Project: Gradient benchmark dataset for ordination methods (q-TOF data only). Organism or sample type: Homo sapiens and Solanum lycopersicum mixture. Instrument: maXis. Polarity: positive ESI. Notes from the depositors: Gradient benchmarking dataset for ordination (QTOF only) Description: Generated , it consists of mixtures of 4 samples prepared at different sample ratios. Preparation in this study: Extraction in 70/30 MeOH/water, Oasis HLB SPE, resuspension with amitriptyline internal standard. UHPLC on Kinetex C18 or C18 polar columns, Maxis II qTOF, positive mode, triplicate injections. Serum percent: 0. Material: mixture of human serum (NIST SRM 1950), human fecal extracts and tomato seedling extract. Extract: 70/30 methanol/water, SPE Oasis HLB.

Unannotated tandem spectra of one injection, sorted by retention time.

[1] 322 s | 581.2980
small (<10%)	95.039 / 97.096 / 107.084 / 109.030 / 109.098 / 111.045 / 140.071 / 195.173 / 199.115 / 217.130 / 232.903 / 247.234 / 265.150 / 317.073 / 319.196 / 339.226 / 353.152 / 371.193 / 423.306 / 506.227
medium (10-40%)	95.083 / 98.983 / 121.100 / 135.114 / 265.251 / 339.289 / 340.292
large (>40%)	155.010

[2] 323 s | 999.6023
medium (10-40%)	163.145 / 173.131 / 175.146 / 185.133 / 189.126 / 189.162 / 191.143 / 191.179 / 203.144 / 231.137 / 247.168 / 393.316 / 409.305 / 419.294 / 435.292 / 438.308 / 439.316 / 453.297 / 455.314 / 471.305 / 482.297
large (>40%)	187.147 / 201.162 / 203.179 / 235.133 / 391.299 / 437.305 / 481.292

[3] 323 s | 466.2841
small (<10%)	110.095 / 135.116 / 149.098 / 173.127 / 175.146 / 177.091 / 192.109 / 196.059 / 198.053 / 201.162 / 205.123 / 225.159 / 275.153 / 319.192 / 323.320 / 448.304 / 449.302
medium (10-40%)	151.075 / 191.108 / 294.279 / 326.273
large (>40%)	325.272

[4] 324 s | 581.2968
small (<10%)	107.083 / 125.096 / 135.114 / 149.136 / 159.117 / 247.240 / 340.290 / 495.288 / 507.240 / 513.288 / 546.363 / 549.310 / 578.353
medium (10-40%)	98.984 / 121.100 / 265.254 / 339.287
large (>40%)	155.009

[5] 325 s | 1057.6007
large (>40%)	99.037 / 112.115 / 155.081 / 184.072 / 199.091 / 209.132 / 300.195 / 339.290 / 423.290 / 454.295 / 541.319

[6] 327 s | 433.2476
medium (10-40%)	105.069 / 109.099 / 135.081 / 138.070 / 149.094 / 161.114 / 161.133 / 163.147 / 165.091 / 173.128 / 175.112 / 177.160 / 201.141 / 209.076 / 241.189 / 255.210 / 273.218 / 283.238 / 290.224 / 325.111 / 332.225 / 395.293 / 397.309 / 412.304 / 413.297
large (>40%)	331.222 / 355.224 / 373.234

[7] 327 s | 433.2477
small (<10%)	107.080 / 119.084 / 133.101 / 135.078 / 147.115 / 149.127 / 159.119 / 161.132 / 163.110 / 165.092 / 173.128 / 175.110 / 187.151 / 203.175 / 255.209 / 273.221 / 283.240 / 325.165 / 332.224 / 336.301 / 337.213 / 371.113 / 373.230 / 374.238 / 431.251
medium (10-40%)	331.222 / 355.223
large (>40%)	433.254

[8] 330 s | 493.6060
small (<10%)	81.068 / 91.053 / 95.081 / 116.985 / 139.078 / 144.084 / 155.008 / 158.999 / 178.051 / 179.069 / 189.088 / 201.084 / 203.107 / 205.121 / 305.183 / 311.945 / 323.192 / 325.178 / 325.271 / 332.282 / 435.269 / 436.279 / 474.322 / 491.325
medium (10-40%)	124.997 / 165.090 / 196.059
large (>40%)	184.074

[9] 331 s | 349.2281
small (<10%)	134.997 / 165.087 / 166.087 / 176.108 / 187.145 / 189.168 / 215.062 / 237.119 / 287.161 / 289.154 / 305.179
medium (10-40%)	98.973 / 116.989 / 187.075 / 289.218 / 306.188
large (>40%)	349.231

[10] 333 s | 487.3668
small (<10%)	95.047 / 98.983 / 120.092 / 134.058 / 145.034 / 149.061 / 151.079 / 165.092 / 178.050 / 184.048 / 213.954 / 257.245 / 258.990 / 269.986 / 280.296 / 326.214 / 326.298 / 449.196 / 467.216 / 481.293
medium (10-40%)	155.005 / 173.016 / 184.073 / 196.060 / 314.276 / 356.291 / 472.303
large (>40%)	313.273

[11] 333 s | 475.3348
small (<10%)	120.967 / 165.050 / 166.096 / 178.052 / 192.954 / 197.066 / 228.979 / 308.943 / 353.269 / 364.972 / 412.324 / 413.323 / 467.206 / 472.342 / 473.307
medium (10-40%)	190.964 / 195.002 / 196.059 / 255.209 / 314.275 / 415.222 / 434.234 / 449.199
large (>40%)	165.089 / 313.272 / 433.233

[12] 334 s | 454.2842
medium (10-40%)	282.278 / 314.276
large (>40%)	313.272

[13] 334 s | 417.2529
small (<10%)	147.122 / 159.116 / 188.922 / 241.108 / 254.110 / 268.126 / 269.972 / 271.986 / 282.138
medium (10-40%)	95.082 / 113.060 / 119.084 / 161.134 / 175.113 / 185.128 / 189.159 / 199.147 / 213.953 / 230.930 / 256.120 / 269.130 / 296.155 / 316.231 / 324.150 / 327.265 / 339.228 / 357.239
large (>40%)	315.230

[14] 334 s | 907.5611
small (<10%)	216.063 / 282.278 / 437.284
medium (10-40%)	314.277 / 393.239 / 436.282 / 455.297
large (>40%)	313.272 / 454.291

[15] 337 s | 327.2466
small (<10%)	82.072 / 94.071 / 96.086 / 106.076 / 110.102 / 135.043 / 147.115 / 149.133 / 161.129 / 267.163
medium (10-40%)	79.053 / 81.068 / 105.068 / 119.084 / 121.101 / 133.100 / 135.115
large (>40%)	91.053 / 93.068 / 95.084 / 107.084 / 109.100

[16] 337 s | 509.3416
small (<10%)	93.071 / 174.095 / 287.160
medium (10-40%)	95.085 / 107.082 / 116.984 / 134.994 / 135.118 / 153.007 / 158.994 / 162.094 / 177.004 / 183.103 / 265.144 / 283.156 / 305.178 / 308.161 / 321.173 / 346.226 / 347.187 / 426.232
large (>40%)	98.972 / 192.109 / 307.157 / 323.187 / 325.168 / 365.198 / 425.217

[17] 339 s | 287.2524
small (<10%)	91.052 / 94.073 / 110.101 / 112.987 / 122.105 / 136.119 / 149.127 / 154.944 / 163.147 / 192.955 / 198.967
medium (10-40%)	81.066 / 93.069 / 96.087 / 104.106 / 105.071 / 107.083 / 121.098 / 123.117 / 135.115 / 136.929 / 162.948 / 190.963 / 216.978 / 228.976
large (>40%)	95.084 / 109.100 / 184.073

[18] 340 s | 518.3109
small (<10%)	184.072 / 314.275 / 461.257
medium (10-40%)	104.105 / 146.981 / 313.273 / 460.251
large (>40%)	459.247

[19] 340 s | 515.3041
small (<10%)	198.969 / 216.979 / 240.100 / 415.224
medium (10-40%)	137.045 / 146.981 / 184.071 / 313.271 / 478.329
large (>40%)	104.106 / 459.247

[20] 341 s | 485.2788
small (<10%)	98.982 / 173.020
medium (10-40%)	155.009 / 314.276
large (>40%)	313.273

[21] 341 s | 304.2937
small (<10%)	105.068 / 119.083 / 121.101 / 133.099 / 159.115 / 161.130 / 190.961
medium (10-40%)	213.240
large (>40%)	91.053 / 212.236

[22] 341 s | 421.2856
small (<10%)	98.059 / 110.070 / 124.073 / 133.104 / 137.095 / 146.081 / 149.098 / 151.079 / 159.114 / 177.088 / 189.161 / 191.101 / 205.123 / 220.161 / 295.141 / 358.335 / 361.270 / 384.326 / 385.360 / 386.347 / 387.340 / 401.219 / 403.278
medium (10-40%)	128.072 / 165.092 / 403.368 / 419.275
large (>40%)	421.290

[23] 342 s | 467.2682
small (<10%)	174.102 / 187.141 / 411.365
medium (10-40%)	150.099 / 155.009 / 175.111 / 190.130 / 203.142 / 313.273
large (>40%)	149.095 / 189.127

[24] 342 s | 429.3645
small (<10%)	106.049 / 145.060 / 163.072 / 174.104 / 177.091 / 190.131 / 203.142 / 427.266 / 427.287
medium (10-40%)	150.099 / 175.110
large (>40%)	149.095 / 189.127

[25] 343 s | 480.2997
small (<10%)	107.084 / 111.115 / 119.085 / 121.097 / 123.118 / 125.094 / 135.112 / 136.082 / 138.093 / 144.079 / 163.145 / 164.086 / 168.114 / 177.162 / 203.109 / 205.120 / 247.246 / 341.301 / 419.261 / 425.331
medium (10-40%)	95.083 / 109.099 / 149.097 / 166.092 / 308.293 / 340.291
large (>40%)	165.090 / 339.288

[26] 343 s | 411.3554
small (<10%)	121.100 / 132.063 / 147.115 / 149.010 / 150.097 / 157.102 / 161.093 / 173.129 / 174.102 / 181.116 / 187.114 / 188.118 / 190.131 / 209.137 / 213.161 / 251.174
medium (10-40%)	175.109 / 203.143
large (>40%)	149.095 / 189.126

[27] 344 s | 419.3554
small (<10%)	95.083 / 107.084 / 117.069 / 138.088 / 148.078 / 149.095 / 161.131 / 164.107 / 173.130 / 187.148 / 218.146 / 248.189 / 295.150 / 329.267 / 383.334 / 386.342
medium (10-40%)	86.094 / 110.057 / 121.099 / 122.060 / 150.089 / 328.264 / 385.332 / 402.351 / 403.360 / 417.263
large (>40%)	384.324 / 401.350

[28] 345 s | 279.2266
small (<10%)	79.048 / 81.067 / 91.048 / 119.088 / 136.125 / 159.118 / 161.125 / 172.947 / 187.140 / 195.138 / 201.066 / 219.054
medium (10-40%)	93.068 / 96.086 / 107.083 / 109.101 / 117.070 / 121.098 / 123.114 / 131.086 / 133.100 / 135.078 / 135.116 / 145.101 / 147.118 / 149.133 / 173.133
large (>40%)	95.084

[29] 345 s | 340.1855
small (<10%)	85.082 / 93.069 / 103.037 / 113.079 / 117.067 / 121.099 / 132.053 / 133.058 / 133.101 / 136.078 / 137.086 / 138.089 / 139.089 / 150.091 / 151.099 / 159.112 / 163.112 / 178.121 / 180.129 / 187.146 / 303.237
medium (10-40%)	103.054 / 161.057 / 164.104 / 179.130 / 340.189
large (>40%)	112.075 / 131.047

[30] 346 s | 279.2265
small (<10%)	77.038 / 109.065 / 110.103 / 117.068 / 119.083 / 137.130 / 147.115 / 149.096 / 163.147 / 187.149 / 191.145
medium (10-40%)	79.052 / 81.068 / 91.052 / 93.067 / 96.088 / 105.068 / 109.100 / 121.100 / 123.117 / 131.085 / 133.099 / 135.116 / 145.098 / 149.132 / 173.130
large (>40%)	95.084 / 107.084

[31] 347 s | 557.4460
medium (10-40%)	159.118 / 173.128 / 183.120 / 187.148 / 331.258 / 401.337
large (>40%)	105.068 / 119.083 / 123.117 / 131.085 / 133.101 / 135.114 / 145.099 / 147.118 / 149.131 / 161.134 / 175.147 / 185.133 / 197.129 / 201.164 / 231.209 / 245.225 / 303.234 / 317.250 / 373.312 / 415.357 / 521.433 / 539.440

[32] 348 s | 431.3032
small (<10%)	147.117 / 149.096 / 149.129 / 159.115 / 161.132 / 173.133 / 233.221 / 240.099 / 255.208 / 355.221
medium (10-40%)	97.099 / 107.084 / 116.033 / 121.102 / 135.115 / 163.071 / 184.073 / 189.129 / 251.235 / 281.269 / 295.150 / 298.269 / 331.227 / 339.222 / 373.240
large (>40%)	106.049 / 145.060 / 280.264

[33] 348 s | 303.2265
small (<10%)	110.975 / 123.119 / 131.088 / 141.089 / 143.082 / 163.147 / 177.127 / 185.124 / 189.163 / 204.183
medium (10-40%)	93.069 / 95.083 / 105.067 / 107.084 / 109.099 / 119.086 / 121.098 / 133.099 / 135.114 / 145.100 / 147.114 / 159.114 / 161.130 / 184.070 / 213.236 / 229.191
large (>40%)	91.053 / 212.236

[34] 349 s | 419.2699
small (<10%)	86.092 / 96.046 / 110.067 / 152.086 / 165.084 / 173.130 / 176.111 / 196.063 / 213.110 / 235.136 / 243.135 / 255.218 / 283.241 / 317.171 / 328.262 / 332.292 / 344.198 / 357.216 / 359.256 / 366.320 / 385.339 / 401.350 / 417.189 / 417.255
medium (10-40%)	335.186 / 353.204 / 384.327
large (>40%)	419.275

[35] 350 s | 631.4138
small (<10%)	318.190 / 333.238
medium (10-40%)	317.179 / 336.189 / 354.203
large (>40%)	335.189 / 353.199

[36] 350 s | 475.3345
small (<10%)	107.084 / 121.101 / 135.078 / 137.101 / 149.130 / 153.040 / 164.083 / 166.095 / 179.049 / 179.105 / 181.084 / 189.134 / 190.098 / 191.103 / 197.059 / 199.109 / 217.122 / 219.173 / 473.307
medium (10-40%)	149.095 / 177.089 / 189.091 / 203.107 / 205.120 / 472.311
large (>40%)	165.089 / 178.049 / 196.060

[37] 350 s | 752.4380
small (<10%)	180.051 / 310.095 / 427.358
medium (10-40%)	162.021 / 165.090 / 233.059 / 309.093
large (>40%)	179.048 / 308.090

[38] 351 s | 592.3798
small (<10%)	112.084 / 115.087 / 154.096 / 157.100 / 158.081 / 177.164 / 200.104 / 242.159 / 261.090 / 301.153
medium (10-40%)	182.093 / 199.118 / 218.131 / 320.141
large (>40%)	217.129 / 592.386

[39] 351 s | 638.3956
small (<10%)	116.050 / 121.100 / 135.063 / 145.098 / 153.075 / 187.144 / 223.171 / 341.209 / 346.248 / 636.408
medium (10-40%)	343.223 / 638.401
large (>40%)	134.057 / 152.069

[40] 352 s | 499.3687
small (<10%)	86.097 / 104.100 / 105.068 / 114.094 / 124.995 / 165.091 / 184.004 / 185.079 / 190.963 / 191.108 / 195.005 / 202.018 / 217.153 / 264.264 / 313.271 / 338.271 / 385.304 / 470.364 / 475.198 / 481.322 / 496.334
medium (10-40%)	337.270 / 339.289 / 459.249 / 469.361 / 497.364
large (>40%)	184.072 / 499.372

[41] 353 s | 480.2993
small (<10%)	155.011 / 166.096 / 205.120 / 265.253 / 309.297
medium (10-40%)	308.294 / 340.292
large (>40%)	165.091 / 339.288

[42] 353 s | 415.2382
small (<10%)	95.087 / 107.083 / 119.087 / 123.078 / 135.113 / 136.037 / 149.131 / 157.011 / 157.102 / 161.142 / 165.098 / 175.111 / 175.145 / 187.146 / 211.147 / 215.177 / 227.181 / 243.212 / 255.212 / 335.184 / 413.326
medium (10-40%)	133.096 / 147.113 / 159.117 / 314.218 / 337.215
large (>40%)	313.214 / 415.242

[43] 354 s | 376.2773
small (<10%)	95.086 / 107.049 / 124.048 / 133.063 / 137.053 / 151.074 / 266.244 / 285.189 / 303.189
medium (10-40%)	149.058 / 163.073
large (>40%)	123.043

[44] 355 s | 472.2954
small (<10%)	134.059 / 153.041 / 179.052 / 372.251
medium (10-40%)	160.038 / 197.063
large (>40%)	178.049 / 196.059

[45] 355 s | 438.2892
small (<10%)	285.295
medium (10-40%)	267.285 / 284.295
large (>40%)	266.284

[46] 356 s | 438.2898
small (<10%)	155.009 / 285.299 / 364.261
medium (10-40%)	267.287 / 284.294
large (>40%)	266.283

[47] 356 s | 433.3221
small (<10%)	145.055 / 162.136 / 255.209 / 284.244 / 415.322
medium (10-40%)	123.081 / 133.098 / 135.115 / 145.101 / 147.116 / 149.132 / 159.117 / 161.132 / 173.130 / 175.146 / 187.148 / 190.170 / 199.148 / 213.163 / 253.197 / 271.206 / 273.219 / 290.217 / 301.250 / 302.258
large (>40%)	189.164 / 283.240 / 289.214

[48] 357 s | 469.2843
small (<10%)	156.013 / 178.049 / 189.126 / 190.129 / 327.293
medium (10-40%)	196.061
large (>40%)	98.982 / 155.010

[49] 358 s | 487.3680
small (<10%)	96.080 / 104.107 / 129.067 / 145.105 / 147.110 / 148.004 / 152.064 / 155.006 / 169.078 / 184.070 / 187.036 / 187.079 / 191.104 / 195.000 / 196.061 / 211.143 / 264.091 / 313.271 / 321.277 / 343.190 / 356.292 / 358.302 / 370.250 / 388.243 / 446.249 / 485.322 / 485.360
large (>40%)	487.375

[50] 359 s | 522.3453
small (<10%)	124.998 / 185.075
medium (10-40%)	104.105
large (>40%)	184.072

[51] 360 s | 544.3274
small (<10%)	340.292
medium (10-40%)	104.105 / 146.980 / 339.289 / 486.266
large (>40%)	485.263
